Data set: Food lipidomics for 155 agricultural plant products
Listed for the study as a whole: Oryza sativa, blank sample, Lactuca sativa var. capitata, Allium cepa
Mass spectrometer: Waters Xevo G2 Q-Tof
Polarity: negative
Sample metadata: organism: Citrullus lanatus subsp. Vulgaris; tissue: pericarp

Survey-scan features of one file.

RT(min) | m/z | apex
9.72 | 255.818 | 2.3e2
9.72 | 671.462 | 3.9e2
9.72 | 162.846 | 3.3e2
9.72 | 937.531 | 2.4e2
9.73 | 199.804 | 4.1e2
9.74 | 1003.828 | 3.1e2
9.74 | 485.286 | 2.0e2
9.74 | 1002.848 | 5.6e2
9.74 | 204.936 | 2.7e2
9.74 | 106.044 | 2.0e2
9.74 | 124.051 | 1.7e2
9.75 | 319.228 | 3.1e2
9.75 | 257.823 | 1.9e2
9.77 | 672.457 | 1.7e2
9.78 | 144.886 | 4.7e2
9.78 | 322.716 | 3.5e2
9.79 | 109.043 | 5.9e2
9.79 | 195.815 | 3.5e2
9.79 | 255.820 | 3.1e2
9.79 | 209.948 | 2.0e2
9.79 | 146.879 | 2.3e2
9.80 | 243.902 | 4.8e2
9.80 | 137.028 | 1.8e2
9.80 | 162.837 | 1.8e2
9.80 | 669.451 | 3.4e2
9.80 | 121.041 | 1.6e2
9.81 | 102.935 | 5.0e2
9.81 | 1003.852 | 3.1e2
9.81 | 187.941 | 2.3e2
9.81 | 121.032 | 2.0e2
9.82 | 182.838 | 2.0e2
9.82 | 195.811 | 6.4e2
9.83 | 243.899 | 3.1e2
9.85 | 319.230 | 1.8e2
9.86 | 124.050 | 2.4e2
9.86 | 144.881 | 4.4e2
9.86 | 485.275 | 1.9e2
9.87 | 320.719 | 3.3e2
9.87 | 695.468 | 2.3e2
9.88 | 136.044 | 2.3e2
9.88 | 670.447 | 3.8e2
9.88 | 199.804 | 3.4e2
9.88 | 201.960 | 1.9e2
9.89 | 137.031 | 3.0e2
9.90 | 197.808 | 4.8e2
9.90 | 320.712 | 3.3e2
9.90 | 122.036 | 1.8e2
9.91 | 243.899 | 4.5e2
9.91 | 136.052 | 2.8e2
9.91 | 693.445 | 3.3e2
9.91 | 199.808 | 2.8e2
9.91 | 107.026 | 2.8e2
9.92 | 123.057 | 2.0e2
9.92 | 485.282 | 4.5e2
9.93 | 320.723 | 2.5e2
9.93 | 142.885 | 1.9e2
9.93 | 134.037 | 3.7e2
9.94 | 219.846 | 5.8e2
9.94 | 187.938 | 3.3e2
9.94 | 112.996 | 1.7e2
9.95 | 693.459 | 2.7e2
9.95 | 671.472 | 2.4e2
9.95 | 139.009 | 2.9e2
9.96 | 377.269 | 2.1e2
9.96 | 255.823 | 2.0e2
9.96 | 106.039 | 2.4e2
9.96 | 181.937 | 2.1e2
9.96 | 123.054 | 2.2e2
9.97 | 127.051 | 2.0e2
9.97 | 146.964 | 6.0e2
9.98 | 695.452 | 3.0e2
9.98 | 191.856 | 2.0e2
9.98 | 195.811 | 5.7e2
9.98 | 219.848 | 5.6e2
9.98 | 255.820 | 2.9e2
9.98 | 197.810 | 5.8e2
9.98 | 322.719 | 4.0e2
9.99 | 144.880 | 5.6e2
9.99 | 669.456 | 3.6e2
9.99 | 187.943 | 2.3e2
10.00 | 243.901 | 3.9e2
10.00 | 199.803 | 3.1e2
10.00 | 257.822 | 2.7e2
10.01 | 110.035 | 3.0e2
10.01 | 123.056 | 3.0e2
10.01 | 324.712 | 1.9e2
10.01 | 107.022 | 1.7e2
10.02 | 695.464 | 3.3e2
10.02 | 259.823 | 1.7e2
10.03 | 162.842 | 2.1e2
10.04 | 146.879 | 1.8e2
10.04 | 146.966 | 4.9e2
10.04 | 124.051 | 4.0e2
10.04 | 107.025 | 1.7e2
10.04 | 142.881 | 4.8e2
10.05 | 221.842 | 4.4e2
10.05 | 121.038 | 1.8e2
10.06 | 693.450 | 4.3e2
10.06 | 199.806 | 3.2e2
10.06 | 106.039 | 3.0e2
10.06 | 182.839 | 1.8e2
10.06 | 219.841 | 3.6e2
10.06 | 299.205 | 4.0e2
10.06 | 101.933 | 1.8e2
10.07 | 669.456 | 2.2e2
10.08 | 219.849 | 6.1e2
10.08 | 144.878 | 5.4e2
10.08 | 671.466 | 4.5e2
10.08 | 195.809 | 3.8e2
10.08 | 130.040 | 2.8e2
10.09 | 219.846 | 5.8e2
10.09 | 255.820 | 3.3e2
10.09 | 127.051 | 2.4e2
10.09 | 318.725 | 2.1e2
10.10 | 669.441 | 2.7e2
10.10 | 157.056 | 1.8e2
10.10 | 199.808 | 2.1e2
10.10 | 136.054 | 1.7e2
10.11 | 187.944 | 2.6e2
10.11 | 134.034 | 1.9e2
10.11 | 181.936 | 1.8e2
10.12 | 243.900 | 3.3e2
10.12 | 106.042 | 2.0e2
10.13 | 142.881 | 3.8e2
10.13 | 162.894 | 2.2e2
10.15 | 195.809 | 4.3e2
10.15 | 121.039 | 2.2e2
10.16 | 146.975 | 1.9e2
10.16 | 219.846 | 4.5e2
10.16 | 319.229 | 1.7e2
10.16 | 125.032 | 1.8e2
10.17 | 144.876 | 2.6e2
10.17 | 142.885 | 2.4e2
10.18 | 693.455 | 3.0e2
10.18 | 324.722 | 2.7e2
10.18 | 113.000 | 1.7e2
10.19 | 142.878 | 3.2e2
10.19 | 245.950 | 2.1e2
10.20 | 123.057 | 2.2e2
10.20 | 101.933 | 5.2e2
10.21 | 195.810 | 5.0e2
10.21 | 318.719 | 1.8e2
10.22 | 142.881 | 3.2e2
10.22 | 669.453 | 2.6e2
10.22 | 137.034 | 1.9e2
10.23 | 199.805 | 3.4e2
10.23 | 344.189 | 2.2e2
10.23 | 219.846 | 4.3e2
10.23 | 695.482 | 1.9e2
10.24 | 120.054 | 2.4e2
10.24 | 231.933 | 1.9e2
10.24 | 696.471 | 1.8e2
10.25 | 669.444 | 3.5e2
10.25 | 300.207 | 2.5e2
10.25 | 187.942 | 2.4e2
10.25 | 195.811 | 3.6e2
10.25 | 199.808 | 3.0e2
10.25 | 148.050 | 1.9e2
10.26 | 671.463 | 3.1e2
10.27 | 158.972 | 4.2e2
10.27 | 181.934 | 2.0e2
10.28 | 144.882 | 4.2e2
10.28 | 160.843 | 2.2e2
10.28 | 182.839 | 6.1e2
10.29 | 199.803 | 3.7e2
10.29 | 106.042 | 2.1e2
10.29 | 255.823 | 1.8e2
10.29 | 146.965 | 6.4e2
10.30 | 485.283 | 3.4e2
10.30 | 672.475 | 1.7e2
10.30 | 119.949 | 2.0e2
10.30 | 255.817 | 2.0e2
10.31 | 219.849 | 2.5e2
10.32 | 322.713 | 5.0e2
10.32 | 243.902 | 4.0e2
10.33 | 158.974 | 6.3e2
10.33 | 180.862 | 3.1e2
10.33 | 182.859 | 2.2e2
10.33 | 954.509 | 1.7e2
10.33 | 204.935 | 1.7e2
10.33 | 324.708 | 1.9e2
10.33 | 124.053 | 1.9e2
10.34 | 221.845 | 3.2e2
10.34 | 695.475 | 3.5e2
10.35 | 136.049 | 2.8e2
10.35 | 142.882 | 2.5e2
10.35 | 146.967 | 4.9e2
10.35 | 694.454 | 1.8e2
10.36 | 669.460 | 3.1e2
10.37 | 180.843 | 5.8e2
10.37 | 199.805 | 2.8e2
10.38 | 322.714 | 3.4e2
10.38 | 123.058 | 2.8e2
10.38 | 671.454 | 4.2e2
10.38 | 219.844 | 5.6e2
10.38 | 142.885 | 3.2e2
10.38 | 182.838 | 2.8e2
10.38 | 121.042 | 1.8e2
10.39 | 197.811 | 5.7e2
10.39 | 144.884 | 3.4e2
